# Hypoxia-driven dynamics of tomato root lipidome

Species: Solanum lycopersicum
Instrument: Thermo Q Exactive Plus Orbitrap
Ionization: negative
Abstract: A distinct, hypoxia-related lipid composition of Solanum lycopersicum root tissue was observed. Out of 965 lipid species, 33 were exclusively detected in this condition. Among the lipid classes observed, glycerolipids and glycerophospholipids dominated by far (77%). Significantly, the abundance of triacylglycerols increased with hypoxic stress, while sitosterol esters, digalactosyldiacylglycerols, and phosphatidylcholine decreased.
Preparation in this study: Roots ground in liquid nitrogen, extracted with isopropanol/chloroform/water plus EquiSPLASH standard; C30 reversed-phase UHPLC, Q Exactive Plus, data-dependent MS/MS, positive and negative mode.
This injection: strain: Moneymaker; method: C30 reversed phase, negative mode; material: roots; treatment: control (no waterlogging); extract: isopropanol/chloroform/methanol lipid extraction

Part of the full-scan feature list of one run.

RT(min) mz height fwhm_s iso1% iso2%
3.55 117.9349 4.2e5 8 - -
3.55 115.9152 6.7e4 6 - -
3.56 115.9591 7.1e4 7 - -
3.57 131.9143 3.4e5 12 - -
3.61 113.0229 9.1e4 5 - -
3.61 144.9779 6.6e4 7 - -
3.62 113.9248 4.9e5 14 - -
3.62 101.9399 2.3e5 49 - -
3.62 144.9282 8.5e4 40 - -
3.65 134.8936 3.2e5 3 - -
3.65 835.4336 9.5e4 15 51 -
3.65 115.8787 7.1e4 17 - -
3.65 144.8655 7.0e4 17 - -
3.66 117.9349 3.9e5 3 - -
3.66 144.9164 8.5e4 22 - -
3.66 144.9164 7.5e4 12 - -
3.66 115.9152 7.5e4 9 - -
3.68 113.0230 7.7e4 3 - -
3.70 115.9153 7.3e4 5 - -
3.73 144.9174 8.9e4 7 - -
3.73 115.9153 7.0e4 7 - -
3.77 117.9349 4.0e5 14 - -
3.77 117.9177 3.4e5 2 - -
3.77 131.9143 3.3e5 7 - -
3.77 146.9222 1.8e5 219 - -
3.77 112.9883 6.8e4 40 - -
3.78 100.9245 3.4e5 8 - -
3.78 422.1403 1.6e5 21 - -
3.79 115.9158 7.5e4 6 - -
3.80 115.8792 7.3e4 3 - -
3.82 144.8661 6.5e4 3 - -
3.86 134.8935 3.4e5 5 - -
3.86 100.9245 3.4e5 4 - -
3.86 117.9177 3.2e5 9 - -
3.86 144.9163 8.7e4 18 - -
3.86 112.9803 7.0e4 11 - -
3.87 113.9875 2.1e5 38 - -
3.87 113.0227 9.7e4 6 - -
3.87 144.9174 9.4e4 6 - -
3.87 128.0339 8.9e4 33 - -
3.87 112.9808 7.2e4 7 - -
3.89 134.8933 5.3e5 5 - -
3.89 113.9248 5.3e5 9 - -
3.89 271.2279 2.8e5 12 - -
3.89 130.9277 2.0e5 62 - -
3.89 196.9211 1.1e5 395 - -
3.90 179.8914 1.3e5 89 - -
3.90 293.8697 7.6e4 15 - -
3.90 115.9152 7.1e4 12 - -
3.94 115.9602 6.8e4 8 - -
3.97 113.9248 4.9e5 10 - -
3.97 117.9349 3.9e5 4 - -
3.97 115.9153 7.4e4 10 - -
4.00 134.9205 1.1e5 31 - -
4.01 737.3966 7.5e4 10 49 -
4.01 115.9589 7.0e4 6 - -
4.03 100.9245 3.4e5 5 - -
4.03 117.9177 3.3e5 10 - -
4.03 148.9378 7.3e4 16 - -
4.03 193.9305 6.8e4 15 - -
4.05 115.8794 7.0e4 6 - -
4.07 131.9143 3.4e5 8 - -
4.07 113.0229 9.2e4 5 - -
4.07 194.9291 9.0e4 254 - -
4.07 115.9152 8.1e4 14 - -
4.07 144.9781 7.7e4 6 - -
4.08 134.8933 3.7e5 14 - -
4.12 117.9177 3.0e5 3 - -
4.12 327.1269 7.5e4 8 - -
4.13 100.9245 3.5e5 6 - -
4.13 144.9166 7.7e4 10 - -
4.13 372.1245 2.0e5 13 23 -
4.13 101.9399 1.9e5 7 - -
4.13 134.9205 1.0e5 14 - -
4.13 112.9809 7.5e4 5 - -
4.15 131.9143 3.1e5 6 - -
4.21 144.9167 8.9e4 12 - -
4.22 144.9172 7.4e4 3 - -
4.27 117.9349 4.6e5 7 - -
4.27 134.8933 3.6e5 5 - -
4.27 117.9177 3.3e5 23 - -
4.27 131.9143 3.2e5 8 - -
4.27 100.9245 3.2e5 4 - -
4.27 115.9593 8.0e4 8 - -
4.29 115.8784 6.4e4 10 - -
4.32 144.9166 8.0e4 6 - -
4.32 197.8558 6.3e4 5 - -
4.32 113.9248 5.4e5 23 - -
4.32 134.8934 3.5e5 5 - -
4.32 568.3618 1.1e5 11 38 -
4.33 176.9123 8.4e4 2 - -
4.34 115.8797 7.3e4 3 - -
4.35 117.9349 4.2e5 3 - -
4.36 117.9237 1.1e5 13 - -
4.36 144.9793 7.1e4 6 - -
4.40 144.9165 7.6e4 10 - -
4.43 130.9277 1.8e5 19 - -
4.43 148.9378 7.0e4 10 - -
4.45 257.9084 3.9e5 152 - -
4.45 134.8934 3.9e5 7 - -
4.46 200.8508 9.3e4 100 - -
4.46 417.8758 8.5e4 56 - -
4.46 115.9151 8.0e4 12 - -
4.46 301.9039 6.3e4 98 - -
4.48 144.9173 6.9e4 4 - -
4.48 115.9154 6.3e4 6 - -
4.49 480.3096 1.3e5 12 - -
4.49 115.9593 7.2e4 3 - -
4.51 144.9796 6.7e4 6 - -
4.52 115.8797 7.0e4 10 - -
4.56 144.8664 7.6e4 9 - -
4.57 134.8934 4.1e5 6 - -
4.57 147.9200 1.3e5 302 - -
4.57 101.9227 1.2e5 113 - -
4.57 144.9282 9.9e4 57 - -
4.57 115.9149 7.6e4 4 - -
4.57 285.2435 6.9e4 13 20 -
4.57 117.9177 3.9e5 8 - -
4.57 100.9245 3.9e5 8 - -
4.57 112.9459 7.4e4 8 - -
4.57 163.9208 6.4e4 81 - -
4.58 117.9349 5.3e5 13 - -
4.58 131.9144 3.3e5 3 - -
4.58 112.9804 8.8e4 10 - -
4.60 101.9323 3.3e5 63 - -
4.60 101.9400 2.2e5 95 - -
4.60 130.9277 2.0e5 20 - -
4.60 112.9804 8.6e4 6 - -
4.60 144.9781 7.2e4 12 - -
4.61 117.9237 1.2e5 16 - -
4.61 115.9593 7.8e4 8 - -
4.63 134.8934 3.4e5 8 - -
4.63 134.9205 1.1e5 69 - -
4.63 115.9151 8.9e4 8 - -
4.64 112.9803 1.1e5 7 - -
4.64 144.9162 9.1e4 18 - -
4.68 112.9449 1.1e5 16 - -
4.68 115.8785 8.4e4 18 - -
4.71 148.9379 6.8e4 20 - -
4.71 158.9897 6.5e4 16 - -
4.71 113.9875 3.7e5 14 - -
4.71 100.9245 3.6e5 4 - -
4.71 117.9177 3.4e5 5 - -
4.71 112.9802 1.1e5 9 - -
4.71 115.9152 8.4e4 23 - -
4.71 779.4071 7.6e4 8 34 -
4.71 408.1610 6.7e4 10 30 -
4.73 113.0235 1.1e5 3 - -
4.73 115.9603 6.9e4 4 - -
4.77 117.9349 5.4e5 10 - -
4.77 117.9177 3.3e5 8 - -
4.77 100.9245 3.2e5 4 - -
4.77 117.9238 1.1e5 44 - -
4.78 144.8650 6.8e4 9 - -
4.79 117.0179 8.8e4 23 - -
4.80 134.8933 4.6e5 6 - -
4.81 115.9158 6.7e4 13 - -
4.82 131.9143 3.2e5 4 - -
4.84 112.9874 1.1e5 12 - -
4.86 113.0227 1.4e5 9 - -
4.87 112.9804 1.2e5 13 - -
4.90 131.9143 3.0e5 4 - -
4.90 112.9804 1.3e5 11 - -
4.90 349.2418 1.2e5 9 27 -
4.91 113.9248 5.3e5 5 - -
4.91 156.9799 5.2e5 27 - -
4.91 142.9281 4.6e5 4 - -
4.91 265.1441 8.5e4 13 - -
4.93 160.9727 3.0e5 25 - -
4.94 379.1582 3.0e5 12 22 -
4.94 112.9455 1.2e5 8 - -
4.94 428.1870 8.4e4 23 41 -
4.94 115.8791 7.1e4 8 - -
4.95 117.9177 2.9e5 2 - -
4.95 279.2329 9.8e4 9 13 -
4.95 114.9885 8.2e4 29 - -
4.96 113.9875 3.7e5 30 - -
4.96 248.9602 7.2e4 16 - -
4.97 158.9896 8.0e4 14 - -
4.97 100.9245 3.2e5 2 - -
4.97 113.0227 1.3e5 4 - -
4.98 113.0235 1.1e5 3 - -
4.98 115.9603 7.1e4 8 - -
4.99 117.9349 5.2e5 16 - -
4.99 117.9177 3.5e5 5 - -
4.99 226.9780 3.3e5 28 - -
4.99 112.9809 1.2e5 5 - -
4.99 112.9804 1.1e5 10 - -
4.99 144.9166 8.0e4 13 - -
4.99 115.9151 7.6e4 6 - -
4.99 115.9592 7.4e4 5 - -
5.00 114.9327 3.0e5 23 - -
5.00 131.9143 2.8e5 4 - -
5.01 115.9150 8.1e4 9 - -
5.01 115.8796 7.5e4 6 - -
5.03 144.8667 6.3e4 6 - -
5.07 142.9278 5.4e5 4 - -
5.07 134.8934 3.8e5 4 - -
5.07 131.9143 3.1e5 3 - -
5.07 386.1403 1.2e5 11 25 -
5.07 100.9245 3.1e5 5 - -
5.07 130.9277 1.8e5 12 - -
5.07 144.9166 8.8e4 15 - -
5.07 115.8785 7.2e4 4 - -
5.11 117.9349 4.4e5 4 - -
5.13 115.8793 6.7e4 7 - -
5.15 131.9143 3.4e5 2 - -
5.16 112.9802 8.4e4 10 - -
5.16 115.9151 8.4e4 13 - -
5.16 144.8656 6.8e4 9 - -
5.16 117.9177 3.4e5 18 - -
5.16 144.9169 8.1e4 12 - -
5.16 112.9452 7.5e4 9 - -
5.16 112.9808 7.4e4 5 - -
5.18 131.9144 3.3e5 11 - -
5.18 119.9230 8.4e4 66 - -
5.18 265.1441 8.4e4 8 14 -
5.21 115.8783 7.0e4 6 - -
5.21 100.9245 3.6e5 9 - -
5.21 114.9327 3.2e5 67 - -
5.21 130.9277 2.0e5 20 - -
5.21 144.9168 8.9e4 8 - -
5.21 115.9591 7.6e4 11 - -
5.21 144.9778 6.9e4 11 14 -
5.22 113.0229 1.0e5 13 - -
5.23 134.8933 4.3e5 2 - -
5.27 134.8934 4.7e5 5 - -
5.27 173.9253 4.6e5 55 - -
5.30 115.9152 7.6e4 9 - -
5.39 131.9144 3.1e5 4 - -
5.40 113.9249 5.2e5 7 - -
5.40 115.9150 7.4e4 4 - -
5.41 113.0227 6.8e4 2 - -
5.43 117.9177 3.1e5 9 - -
5.43 103.0386 7.1e4 141 - -
5.43 665.3579 7.0e4 8 43 -
5.44 117.9349 5.2e5 20 - -
5.44 113.9249 5.2e5 5 - -
5.44 134.8934 4.2e5 6 - -
5.44 100.9245 3.3e5 6 - -
5.44 304.8984 1.4e5 57 - -
5.44 213.9181 9.0e4 45 - -
5.45 131.9144 2.8e5 5 - -
5.46 113.0234 8.0e4 4 - -
5.48 144.9171 8.1e4 16 - -
5.48 115.9151 7.7e4 12 - -
5.49 130.9277 1.7e5 3 - -
5.50 257.9085 2.9e5 54 - -
5.50 134.8934 3.7e5 7 - -
5.51 113.9249 4.5e5 5 - -
5.56 100.9245 3.0e5 5 - -
5.59 113.9249 4.7e5 4 - -
5.61 134.8934 3.8e5 4 - -
5.61 130.9277 1.6e5 6 - -
5.61 100.9245 3.1e5 4 - -
5.61 144.9164 8.4e4 11 - -
5.61 115.9151 7.7e4 6 - -
5.63 113.9248 5.1e5 3 - -
5.63 117.9177 3.1e5 6 - -
5.64 115.9150 8.6e4 14 - -
5.64 112.9802 6.5e4 12 - -
5.68 134.8934 4.7e5 7 - -
5.68 131.9144 2.8e5 4 - -
5.68 117.9238 1.0e5 59 - -
5.68 112.9803 6.4e4 10 - -
5.70 115.8786 7.6e4 10 - -
5.70 144.8653 7.1e4 9 - -
5.71 149.9357 5.4e5 22 - -
5.74 144.9781 6.6e4 6 - -
5.75 117.9177 3.1e5 3 - -
5.75 163.8963 8.7e4 53 - -
5.76 117.9349 5.4e5 16 - -
5.77 144.9792 7.3e4 3 - -
5.79 112.9808 6.4e4 3 - -
5.79 134.8934 4.5e5 5 - -
5.79 101.9323 2.6e5 7 - -
5.79 101.9400 1.8e5 75 - -
5.83 293.8697 6.4e4 16 - -
5.83 148.9379 6.3e4 89 - -
5.84 134.8934 5.1e5 8 - -
5.84 100.9245 3.1e5 3 - -
5.85 130.9277 2.0e5 42 - -
5.85 179.8914 9.8e4 44 - -
5.85 144.9165 8.8e4 31 - -
5.86 113.9248 5.4e5 20 - -
5.86 149.9357 5.4e5 13 - -
5.86 117.9177 3.4e5 6 - -
5.86 131.9144 2.8e5 10 - -
5.86 115.8789 7.0e4 8 - -
5.86 144.8657 6.7e4 8 - -
5.88 115.9592 7.3e4 9 - -
5.88 144.9780 6.8e4 10 - -
5.89 115.9155 7.4e4 11 - -
5.90 112.9800 9.2e4 7 - -
5.92 112.9460 9.7e4 3 - -
5.96 113.0229 1.2e5 6 - -
5.96 356.1655 9.8e4 20 - -
5.96 117.9177 2.5e5 2 - -
5.97 146.9222 1.6e5 66 - -
5.97 158.9896 7.6e4 10 - -
5.97 158.9808 6.3e4 19 - -
6.00 142.9278 4.3e5 3 - -
6.00 112.9801 1.1e5 8 - -
6.01 384.1610 8.7e4 20 - -
6.01 115.9151 6.8e4 13 - -
6.02 112.9803 1.0e5 5 - -
6.05 117.9177 3.0e5 16 - -
6.07 112.9802 1.1e5 6 - -
6.09 113.9248 5.1e5 11 - -
6.09 131.9143 2.3e5 16 - -
6.09 115.9151 6.6e4 15 - -
6.11 134.8936 3.0e5 5 - -
6.11 113.0223 1.1e5 3 - -
6.13 117.9352 3.4e5 5 - -
6.13 114.9885 8.4e4 39 - -
6.14 158.9675 6.8e4 10 - -
6.15 156.9799 5.2e5 30 4 6
6.15 112.9803 1.3e5 10 - -
6.15 514.1330 1.2e5 18 42 -
6.15 112.9805 1.2e5 11 - -
6.15 398.1613 7.5e4 19 - -
6.15 655.1593 6.6e4 8 55 39
6.16 113.0234 1.5e5 7 - -
6.17 149.9357 5.3e5 17 - -
6.17 160.9782 1.1e5 25 - -
6.17 158.9813 6.5e4 14 - -
6.18 248.9602 1.5e5 8 - -
6.18 158.9896 7.8e4 22 - -
6.18 255.2329 7.3e4 8 - -
6.19 113.9875 4.0e5 20 - -
6.19 121.0281 1.4e5 160 - -
6.19 112.9448 1.2e5 11 - -
6.19 190.9273 7.8e4 50 - -
6.20 226.9780 4.2e5 26 5 -
6.20 113.0227 1.3e5 5 - -
6.21 112.9875 1.1e5 17 - -
6.23 113.0239 6.8e4 3 - -
6.24 100.9245 2.5e5 7 - -
6.24 112.9808 9.2e4 5 - -
6.28 142.9278 5.2e5 18 - -
6.28 131.9143 2.7e5 6 - -
6.29 118.9228 5.4e5 6 - -
6.29 113.9248 5.2e5 6 - -
6.29 134.8933 4.2e5 3 - -
6.29 117.9177 3.1e5 9 - -
6.29 100.9245 2.9e5 6 - -
6.29 115.9599 7.3e4 14 14 -
6.29 144.9788 6.4e4 9 - -
6.33 144.9174 7.4e4 8 - -
6.34 118.9229 4.9e5 4 - -
6.36 115.8789 7.2e4 5 - -
6.37 112.9451 9.8e4 8 - -
6.40 117.9238 8.0e4 3 - -
6.42 113.0237 9.7e4 2 - -
6.42 655.1592 6.9e4 7 41 36
6.43 112.9804 1.1e5 8 - -
6.44 381.1738 3.3e5 10 24 -
6.44 117.9177 3.3e5 14 - -
6.44 540.1487 9.7e4 8 42 -
6.44 281.2486 6.4e4 5 - -
6.45 113.0228 1.2e5 8 - -
6.45 112.9804 1.0e5 9 - -
6.48 100.9245 2.9e5 9 - -
6.48 144.9162 8.1e4 21 - -
6.48 115.9600 7.4e4 9 13 -
6.52 131.9143 2.6e5 14 - -
6.55 119.9230 7.1e4 71 - -
6.55 115.9603 6.5e4 6 - -
6.55 144.9795 6.3e4 5 - -
6.56 100.9245 3.1e5 5 - -
6.56 257.9084 2.4e5 16 - -
6.56 163.8963 6.6e4 15 - -
6.57 134.8934 4.8e5 19 - -
6.57 417.8757 1.2e5 16 35 -
6.57 115.9150 8.8e4 23 - -
6.57 213.9180 7.4e4 16 - -
6.58 113.9248 5.3e5 11 - -
6.58 131.9143 2.9e5 5 - -
6.58 499.3641 1.5e5 15 40 -
6.61 100.9245 3.0e5 2 - -
6.61 179.8914 7.3e4 16 - -
6.61 144.9173 6.9e4 3 - -
6.62 113.9248 4.6e5 1 - -
6.64 100.9245 2.6e5 2 - -
6.64 508.3406 2.5e5 10 29 -
6.64 144.9174 8.5e4 13 - -
6.66 149.9357 5.3e5 26 - -
6.66 200.8510 9.6e4 19 - -
6.67 115.9151 8.4e4 9 - -
6.68 115.8789 7.6e4 11 - -
6.68 144.8658 7.0e4 12 - -
6.69 134.8934 4.6e5 7 - -
6.69 100.9245 2.9e5 3 - -
6.70 112.9800 9.7e4 7 - -
6.71 130.9277 2.1e5 20 - -
6.71 112.9806 9.6e4 8 - -
6.73 117.9177 3.6e5 9 - -
6.74 114.9327 3.1e5 53 - -
6.74 113.0230 1.3e5 5 - -
6.74 117.9238 1.2e5 60 - -
